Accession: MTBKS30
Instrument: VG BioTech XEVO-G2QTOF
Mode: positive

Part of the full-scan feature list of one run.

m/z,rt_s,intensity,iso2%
378.662,299,3.2e2,-
327.230,299,7.3e2,-
309.226,299,3.4e2,-
608.291,299,3.4e2,-
405.276,299,3.9e2,-
205.070,299,3.8e2,-
187.059,299,3.4e2,-
345.238,299,4.4e2,-
553.248,299,4.6e2,-
453.267,299,3.6e2,-
345.244,299,5.9e2,-
459.316,299,4.2e2,-
442.311,299,4.1e2,-
365.141,299,6.9e2,-
576.294,299,6.4e2,-
437.270,300,4.7e2,-
825.441,300,3.1e2,-
626.295,300,3.6e2,-
205.068,300,3.4e2,-
753.347,300,4.3e2,-
423.295,300,4.4e2,-
169.977,300,6.5e2,-
365.148,300,6.0e2,-
626.286,300,4.1e2,-
409.280,300,3.3e2,-
754.320,300,4.2e2,-
205.073,300,3.6e2,-
110.020,301,5.3e2,-
186.954,301,3.4e2,-
754.349,301,5.2e2,-
130.966,301,4.3e2,-
112.022,301,3.2e2,-
675.340,302,5.5e2,-
753.340,302,6.3e2,-
186.958,302,3.4e2,-
171.996,302,3.2e2,-
647.293,303,4.2e2,-
169.981,303,3.8e2,-
675.329,303,3.5e2,-
608.284,303,3.9e2,-
